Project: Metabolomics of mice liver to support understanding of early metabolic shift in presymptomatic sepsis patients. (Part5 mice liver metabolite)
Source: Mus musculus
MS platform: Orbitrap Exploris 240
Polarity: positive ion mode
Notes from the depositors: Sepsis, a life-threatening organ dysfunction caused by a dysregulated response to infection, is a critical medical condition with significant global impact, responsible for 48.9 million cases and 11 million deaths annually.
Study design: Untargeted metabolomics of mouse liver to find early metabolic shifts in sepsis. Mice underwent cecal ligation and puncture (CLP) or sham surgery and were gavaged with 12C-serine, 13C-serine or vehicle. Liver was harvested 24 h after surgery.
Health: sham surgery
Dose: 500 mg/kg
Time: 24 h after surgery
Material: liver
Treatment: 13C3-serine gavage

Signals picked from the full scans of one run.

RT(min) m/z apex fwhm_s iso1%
7.17 380.252 4.0e6 3 -
7.17 750.406 3.4e6 3 -
7.17 716.833 2.0e6 3 -
7.18 799.628 6.0e6 3 72
7.18 799.461 4.7e6 3 125
7.18 685.539 3.0e6 3 -
7.18 959.351 2.9e6 3 -
7.18 685.683 2.6e6 3 -
7.18 959.552 2.5e6 3 -
7.18 756.421 2.0e6 5 116
7.18 799.292 1.9e6 3 66
7.20 672.584 3.3e6 3 -
7.20 840.478 3.2e6 4 51
7.20 840.227 3.0e6 3 76
7.20 696.390 2.8e6 3 68
7.20 672.383 2.6e6 3 -
7.22 218.211 3.9e6 3 -
7.22 547.312 2.3e6 3 -
7.22 251.185 2.2e6 5 13
7.23 293.186 1.2e7 3 16
7.24 827.978 7.2e6 3 -
7.24 828.313 4.9e6 3 -
7.24 827.811 4.8e6 3 130
7.24 709.983 4.0e6 3 -
7.24 709.840 3.7e6 3 -
7.24 710.127 3.3e6 3 -
7.24 710.270 2.3e6 3 -
7.24 746.852 2.3e6 3 -
7.24 327.170 2.2e6 3 -
7.25 638.877 3.9e6 3 77
7.25 709.697 3.1e6 3 -
7.25 183.078 2.8e6 3 -
7.25 830.147 2.7e6 3 124
7.25 356.255 2.6e6 3 -
7.25 746.709 2.3e6 3 -
7.25 827.645 2.2e6 3 81
7.25 870.992 2.1e6 3 62
7.25 332.197 1.9e6 3 -
7.26 830.314 3.2e6 3 81
7.27 161.096 2.8e6 3 -
7.28 211.094 2.0e6 3 -
7.31 367.238 1.9e6 3 -
7.32 163.133 1.1e7 3 -
7.32 107.070 4.8e6 3 -
7.32 89.060 3.4e6 3 -
7.38 171.149 2.0e7 3 10
7.38 322.210 3.2e6 3 -
7.38 300.228 2.8e6 3 -
7.38 255.207 2.2e6 3 -
7.39 200.164 4.6e6 3 -
7.39 254.173 2.0e6 3 -
7.41 774.673 4.7e6 3 -
7.41 774.799 3.9e6 3 -
7.41 885.340 3.9e6 3 -
7.41 774.548 3.1e6 3 76
7.41 688.710 3.0e6 2 -
7.41 885.195 2.9e6 3 -
7.41 243.088 2.8e6 3 -
7.41 774.923 2.7e6 5 -
7.41 688.822 2.5e6 3 -
7.41 885.054 2.4e6 3 -
7.41 688.932 2.1e6 3 -
7.49 202.078 2.5e6 13 -
7.50 770.836 7.6e6 3 13
7.50 771.036 6.8e6 3 -
7.50 642.698 5.3e6 3 -
7.50 771.236 5.0e6 3 -
7.50 642.865 4.1e6 3 -
7.50 771.641 2.9e6 3 -
7.50 770.636 2.9e6 3 -
7.50 642.364 2.2e6 3 -
7.54 187.126 8.6e6 3 -
7.56 214.090 4.8e6 3 -
7.59 364.197 7.6e6 3 -
7.59 369.152 4.3e6 3 -
7.59 287.149 2.1e6 3 -
7.65 246.243 5.3e6 3 -
7.65 87.044 2.1e6 3 -
7.68 87.080 1.1e7 5 -
7.68 332.161 2.2e6 3 -
7.72 226.180 1.4e7 3 13
7.72 244.191 5.9e6 3 -
7.72 266.173 3.5e6 3 -
7.73 251.128 2.4e6 4 16
7.74 233.117 3.0e6 4 -
7.75 228.196 6.7e7 3 14
7.75 282.204 2.1e7 3 16
7.75 211.169 6.0e6 3 13
7.75 193.159 5.7e6 3 12
7.75 229.180 2.8e6 4 -
7.75 266.152 2.3e6 4 -
7.76 163.112 2.1e7 3 12
7.76 250.178 2.0e7 4 14
7.76 175.148 3.3e6 3 16
7.76 135.080 3.2e6 3 -
7.76 107.049 2.0e6 3 -
7.78 87.080 2.1e7 6 -
7.83 223.064 1.4e7 3 -
7.83 263.056 2.8e6 3 -
7.83 448.218 2.0e6 3 -
7.86 87.080 2.5e7 4 -
7.86 158.154 5.0e6 3 10
7.88 327.008 1.7e7 3 11
7.88 73.065 8.2e6 134 -
7.88 331.002 5.5e6 3 9
7.88 251.000 5.2e6 3 -
7.88 252.997 3.4e6 3 -
7.91 393.286 6.5e6 3 22
7.91 376.260 2.0e6 3 -
7.96 360.324 2.8e6 20 25
7.97 239.162 5.9e6 3 12
7.97 83.086 5.3e6 3 -
7.97 199.169 4.3e6 3 13
7.98 338.342 9.6e6 20 24
7.98 72.081 5.2e6 288 -
8.03 87.080 3.0e7 11 -
8.03 274.274 2.9e7 3 18
8.06 101.096 5.1e6 7 -
8.07 415.212 1.3e7 3 25
8.07 432.238 8.1e6 3 24
8.08 87.080 2.9e7 7 -
8.11 87.080 2.8e7 2 -
8.12 287.269 9.5e6 3 16
8.14 288.290 3.5e6 3 17
8.14 231.159 2.8e6 3 15
8.14 227.164 2.1e6 3 14
8.16 191.143 4.1e6 3 13
8.16 256.227 2.7e6 4 18
8.17 172.170 2.0e6 3 9
8.21 279.102 1.4e7 3 20
8.21 251.070 3.0e6 3 15
8.24 101.096 6.1e6 15 -
8.26 325.143 5.6e6 3 22
8.27 535.335 2.0e6 3 57
8.27 513.322 2.0e6 3 64
8.28 223.064 4.2e6 3 -
8.30 87.080 2.6e7 3 -
8.33 579.361 3.1e6 3 63
8.33 601.375 2.7e6 4 62
8.34 535.335 4.0e6 3 63
8.34 557.348 3.9e6 4 60
8.36 513.322 3.6e6 3 58
8.36 491.309 3.4e6 4 54
8.36 469.296 3.1e6 3 49
8.36 327.078 2.7e6 3 19
8.37 447.283 2.3e6 4 52
8.38 700.427 2.3e6 3 38
8.38 744.453 2.2e6 3 43
8.38 656.401 2.2e6 3 35
8.41 345.275 2.9e6 3 19
8.48 87.080 2.4e7 3 -
8.48 324.274 3.1e6 3 15
8.49 343.296 3.2e6 3 21
8.52 87.080 2.6e7 13 -
8.52 161.096 3.5e6 3 13
8.52 299.162 3.4e6 3 18
8.52 277.180 2.7e6 4 20
8.63 302.305 3.9e6 3 19
8.66 245.175 6.6e6 3 14
8.66 115.039 4.8e6 3 4
8.66 171.102 3.1e6 3 10
8.76 249.185 3.2e6 4 17
8.79 87.080 2.8e7 13 -
8.80 430.346 2.3e8 3 28
8.80 842.659 8.7e7 3 54
8.80 377.299 2.5e7 3 29
8.80 825.632 2.3e7 3 48
8.80 847.615 1.4e7 3 53
8.80 435.302 1.1e7 5 27
8.80 359.288 7.5e6 3 26
8.80 395.309 5.5e6 3 26
8.80 358.282 5.2e6 3 -
8.80 93.630 3.8e6 2 -
8.80 93.741 2.0e6 2 -
8.80 429.340 2.0e6 3 -
8.80 202.078 2.0e6 5 16
8.84 331.248 1.2e7 3 20
8.85 371.240 1.6e7 3 19
8.85 313.143 7.4e6 3 21
8.85 91.054 3.6e6 3 9
8.86 87.080 2.6e7 4 -
8.86 205.086 5.1e6 5 13
8.87 149.023 7.6e6 5 8
8.88 279.159 6.3e6 4 19
8.88 244.227 5.7e6 4 15
8.92 259.190 4.9e6 3 16
8.93 200.201 1.1e7 3 12
8.93 389.112 2.1e6 4 29
8.97 205.086 1.3e7 3 13
8.97 301.141 3.2e6 4 17
8.98 149.023 1.6e7 4 9
8.98 279.159 1.3e7 4 18
8.98 163.039 4.0e6 4 11
9.00 185.117 2.2e6 4 11
9.05 257.211 4.0e6 5 15
9.05 297.204 2.7e6 3 17
9.07 366.285 1.0e7 5 20
9.07 191.086 2.2e6 4 16
9.08 371.240 6.5e7 5 20
9.08 331.248 3.7e7 5 20
